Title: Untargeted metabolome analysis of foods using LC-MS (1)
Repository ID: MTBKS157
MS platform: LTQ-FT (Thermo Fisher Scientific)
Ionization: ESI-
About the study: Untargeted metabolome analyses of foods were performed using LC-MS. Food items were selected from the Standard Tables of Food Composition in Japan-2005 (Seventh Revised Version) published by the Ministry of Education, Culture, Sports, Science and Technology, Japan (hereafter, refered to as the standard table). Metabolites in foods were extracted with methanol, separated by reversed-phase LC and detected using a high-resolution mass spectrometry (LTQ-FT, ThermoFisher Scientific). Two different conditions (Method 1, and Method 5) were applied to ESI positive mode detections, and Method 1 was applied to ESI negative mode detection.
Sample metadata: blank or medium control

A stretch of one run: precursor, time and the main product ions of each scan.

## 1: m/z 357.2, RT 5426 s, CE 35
n|ProductMz|I(rel)
1|339.3|100
2|313.1|23
3|341.3|21
4|299.3|9
5|297.3|8
6|323.3|6
7|271.2|5
8|315.4|5
9|285.2|4
10|263.3|4

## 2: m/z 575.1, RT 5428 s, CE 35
n|ProductMz|I(rel)
1|531.1|100
2|501.3|15
3|529.4|5
4|519.4|4

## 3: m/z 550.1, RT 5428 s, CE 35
n|ProductMz|I(rel)
1|454.2|100
2|219.9|65
3|505.1|33
4|514.2|32
5|504.1|25
6|531.9|21
7|201.8|20
8|540.5|14
9|488.2|11
10|506.3|8
11|507.1|7
12|499.6|5
13|478.1|5
14|471.5|4

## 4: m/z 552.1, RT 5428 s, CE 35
n|ProductMz|I(rel)
1|456.3|100
2|507.2|70
3|221.8|66
4|506.2|62
5|533.8|49
6|505.4|47
7|455.3|41
8|220.0|36
9|220.8|27
10|537.4|25
11|203.8|23
12|521.7|22
13|542.5|20
14|516.4|20
15|515.4|19
16|490.3|19
17|406.8|15
18|508.2|15
19|462.6|12
20|375.5|11
21|489.6|11
22|298.9|11
23|498.4|9
24|483.8|8
25|281.7|8
26|461.9|7
27|534.7|7
28|492.8|7
29|519.3|7
30|403.4|6
31|454.2|6
32|428.9|6
33|543.2|6
34|202.6|5
35|529.1|5
36|522.9|4

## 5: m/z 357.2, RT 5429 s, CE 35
n|ProductMz|I(rel)
1|339.3|100
2|313.2|38
3|341.4|34
4|323.3|13
5|299.4|8
6|257.2|8
7|271.2|7
8|187.1|7
9|185.2|7
10|294.8|6
11|243.2|6
12|285.2|5
13|215.2|5
14|311.3|5
15|273.4|4

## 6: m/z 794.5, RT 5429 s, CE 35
n|ProductMz|I(rel)
1|749.6|100
2|748.5|51
3|464.2|9
4|772.1|9
5|777.5|5

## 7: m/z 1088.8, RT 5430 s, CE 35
n|ProductMz|I(rel)
1|1042.7|100
2|758.3|91
3|1043.6|44
4|759.2|21
5|939.1|20
6|1071.3|15
7|1074.9|12
8|713.9|10
9|1057.4|9
10|775.3|7
11|1045.3|7
12|907.7|7
13|1044.7|6
14|712.5|6
15|788.4|5
16|1053.9|5
17|1074.2|4

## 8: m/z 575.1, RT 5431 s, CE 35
n|ProductMz|I(rel)
1|531.1|100
2|532.2|30
3|501.2|15
4|502.2|6

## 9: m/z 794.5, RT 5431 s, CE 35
n|ProductMz|I(rel)
1|749.5|100
2|748.6|48
3|771.9|10
4|464.7|6
5|777.5|5

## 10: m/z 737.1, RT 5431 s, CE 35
n|ProductMz|I(rel)
1|591.3|100
2|719.2|9
3|718.4|8
4|736.8|5
5|647.2|5
6|698.4|4
7|713.6|4

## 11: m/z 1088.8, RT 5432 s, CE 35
n|ProductMz|I(rel)
1|1044.6|100
2|1054.6|79
3|1043.6|79
4|1072.5|72
5|760.5|62
6|961.6|55
7|759.7|53
8|712.3|50
9|741.5|31
10|1052.0|29
11|586.2|26
12|740.5|21
13|1038.0|21
14|731.4|18
15|902.5|17
16|1016.5|12
17|473.5|8
18|714.9|6

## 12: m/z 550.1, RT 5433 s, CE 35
n|ProductMz|I(rel)
1|456.3|100
2|221.9|82
3|455.2|28
4|507.1|27
5|534.2|26
6|505.2|25
7|219.9|24
8|516.1|24
9|514.3|17
10|506.2|16
11|454.2|15
12|542.7|13
13|543.9|12
14|203.7|12
15|221.0|12
16|508.2|10
17|495.6|8
18|509.1|6
19|201.8|6
20|535.3|5
21|487.5|4

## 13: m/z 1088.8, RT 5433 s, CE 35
n|ProductMz|I(rel)
1|1042.6|100
2|1071.1|41
3|740.6|29
4|1027.3|29
5|1025.9|24
6|759.7|23
7|758.3|19
8|713.8|18
9|789.2|17
10|1037.1|16
11|931.1|15
12|1016.4|15
13|1045.2|13
14|1082.3|9
15|980.7|9
16|628.7|7
17|774.5|7
18|1043.6|5
19|1074.2|4
20|777.2|4

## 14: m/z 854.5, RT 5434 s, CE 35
n|ProductMz|I(rel)
1|809.4|100
2|808.5|83
3|525.4|25
4|759.7|25
5|524.2|25
6|758.5|16
7|833.2|13
8|832.2|12
9|478.4|9
10|479.2|9
11|836.8|8
12|555.4|6
13|810.6|6
14|746.5|5
15|827.8|5
16|554.4|5
17|690.1|4
18|819.4|4
19|602.3|4

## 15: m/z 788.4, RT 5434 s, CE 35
n|ProductMz|I(rel)
1|742.5|100
2|457.2|86
3|456.2|83
4|458.2|68
5|770.2|54
6|741.9|38
7|751.5|33
8|752.6|32
9|767.0|25
10|765.7|17
11|769.3|15
12|750.1|11
13|780.0|10
14|455.2|9
15|546.6|9
16|773.4|9
17|764.6|9
18|530.4|8
19|779.3|6
20|722.2|6
21|771.8|5
22|714.4|5
23|753.2|5
24|728.2|4

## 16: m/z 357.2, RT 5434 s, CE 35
n|ProductMz|I(rel)
1|339.3|100
2|313.1|17
3|341.2|14
4|271.4|9
5|299.3|8
6|285.2|8
7|243.1|8
8|323.3|5
9|297.1|4

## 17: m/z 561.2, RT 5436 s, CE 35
n|ProductMz|I(rel)
1|502.1|100

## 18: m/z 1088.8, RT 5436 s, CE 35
n|ProductMz|I(rel)
1|1043.0|100
2|1071.6|57
3|1043.8|56
4|1056.9|43
5|758.4|28
6|1075.0|26
7|892.1|25
8|1000.4|22
9|924.8|21
10|940.8|20
11|831.4|19
12|759.5|17
13|1053.5|17
14|1034.6|15
15|1073.9|14
16|740.7|13
17|1025.0|11
18|574.4|10
19|777.5|8
20|683.2|7
21|518.4|7
22|981.2|7
23|802.3|7
24|712.6|6
25|940.1|5
26|757.0|4

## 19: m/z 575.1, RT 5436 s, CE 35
n|ProductMz|I(rel)
1|531.1|100
2|532.1|39
3|501.2|11
4|502.2|5
5|558.3|4

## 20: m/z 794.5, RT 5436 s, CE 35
n|ProductMz|I(rel)
1|749.6|100
2|748.5|84
3|777.3|9
4|774.2|6
5|786.0|6
6|718.3|5
7|645.3|5
8|478.3|5
9|733.6|4

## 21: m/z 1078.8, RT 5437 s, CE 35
n|ProductMz|I(rel)
1|750.6|100
2|749.6|67
3|748.5|33
4|1031.6|23
5|1062.2|19
6|767.3|15
7|1027.9|8
8|1066.8|5

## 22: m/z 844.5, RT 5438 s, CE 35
n|ProductMz|I(rel)
1|514.2|100
2|748.5|42
3|826.2|15
4|496.2|9
5|821.7|7
6|838.1|7
7|733.7|7
8|808.2|6
9|820.6|6
10|753.3|5
11|478.3|5
12|741.8|5
13|800.7|4
14|831.9|4
15|823.2|4

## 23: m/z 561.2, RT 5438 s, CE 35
n|ProductMz|I(rel)
1|515.2|100
2|514.2|51
3|517.4|34
4|543.1|10
5|473.3|9
6|518.1|8
7|516.6|8
8|552.2|7
9|537.5|6
10|261.0|6
11|282.3|6
12|405.0|6
13|506.7|5
14|463.7|5
15|362.7|5
16|486.4|5
17|498.8|4
18|532.3|4

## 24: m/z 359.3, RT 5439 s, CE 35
n|ProductMz|I(rel)
1|341.3|100
2|343.3|6

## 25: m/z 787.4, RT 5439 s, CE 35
n|ProductMz|I(rel)
1|456.3|100
2|455.6|33
3|457.2|24
4|454.4|12
5|741.5|10
6|751.6|9
7|750.5|6
8|748.5|5

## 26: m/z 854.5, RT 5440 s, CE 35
n|ProductMz|I(rel)
1|809.5|100
2|808.3|54
3|837.1|28
4|525.2|22
5|524.3|15
6|758.7|14
7|759.5|14
8|838.1|9
9|510.2|9
10|832.6|9
11|639.4|8
12|556.1|8
13|819.7|7
14|741.4|7
15|555.3|7
16|479.2|6
17|582.5|6
18|847.9|6
19|776.4|5
20|757.7|5
21|474.4|4

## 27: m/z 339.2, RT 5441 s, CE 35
n|ProductMz|I(rel)
1|321.3|100
2|323.3|49
3|295.0|13
4|183.0|12
5|243.6|5
6|296.0|4

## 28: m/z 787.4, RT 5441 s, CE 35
n|ProductMz|I(rel)
1|456.2|100
2|457.3|35
3|455.4|14
4|454.2|7
5|741.5|7
6|751.5|6
7|750.6|6
8|748.5|5
9|749.6|5
10|624.8|4

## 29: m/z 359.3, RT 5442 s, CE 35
n|ProductMz|I(rel)
1|341.3|100
2|343.5|5

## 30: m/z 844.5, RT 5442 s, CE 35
n|ProductMz|I(rel)
1|514.2|100
2|748.6|54
3|826.6|14
4|496.4|11
5|795.9|8
6|798.3|7
7|685.2|6
8|808.3|6
9|828.7|5
10|825.6|5

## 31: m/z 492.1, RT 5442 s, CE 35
n|ProductMz|I(rel)
1|456.3|100
2|454.3|65
3|455.6|40
4|473.4|14
5|474.2|10
6|446.7|10
7|445.5|7
8|447.6|7
9|471.4|5
10|477.3|5
11|460.1|4
12|436.9|4

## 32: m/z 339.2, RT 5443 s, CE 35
n|ProductMz|I(rel)
1|321.3|100
2|323.4|48
3|183.0|16
4|322.1|8
5|271.2|7
6|295.0|6

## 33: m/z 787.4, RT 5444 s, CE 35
n|ProductMz|I(rel)
1|456.3|100
2|457.2|50
3|455.3|21
4|750.4|12
5|454.3|12
6|751.4|7
7|768.6|6
8|699.5|5

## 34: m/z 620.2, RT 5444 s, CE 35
n|ProductMz|I(rel)
1|574.1|100
2|524.1|20
3|602.2|14
4|576.8|8
5|584.2|8
6|574.8|7
7|592.1|5
8|290.1|4

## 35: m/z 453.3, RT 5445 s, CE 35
n|ProductMz|I(rel)
1|407.4|100
2|435.1|11
3|200.8|6
4|409.2|5
5|436.1|5

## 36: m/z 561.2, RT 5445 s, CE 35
n|ProductMz|I(rel)
1|515.2|100
2|514.2|89
3|542.8|32
4|525.2|28
5|517.2|19
6|543.6|15
7|518.6|15
8|459.4|10
9|552.6|8
10|551.9|8
11|541.2|8
12|516.3|7
13|482.5|6
14|486.8|5
15|229.1|5
16|499.1|5
17|524.0|4

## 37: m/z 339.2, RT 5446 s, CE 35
n|ProductMz|I(rel)
1|321.2|100
2|323.2|24
3|183.0|12
4|322.1|10
5|271.3|7
6|295.0|6
7|311.3|5

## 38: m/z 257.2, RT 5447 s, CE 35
n|ProductMz|I(rel)
1|239.2|100
2|211.2|41
3|213.2|37
4|221.2|19
5|241.1|16
6|145.0|7
7|200.7|7
8|242.7|6
9|169.5|6
10|248.0|5
11|92.9|5
12|183.2|5

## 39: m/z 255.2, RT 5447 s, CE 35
n|ProductMz|I(rel)
1|211.2|100
2|237.3|79

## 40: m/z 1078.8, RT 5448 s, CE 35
n|ProductMz|I(rel)
1|748.6|100
2|1060.5|14
3|886.1|6
4|1076.3|6
5|1065.0|6
6|1055.1|5
7|1032.6|5
8|793.0|4
9|1058.6|4
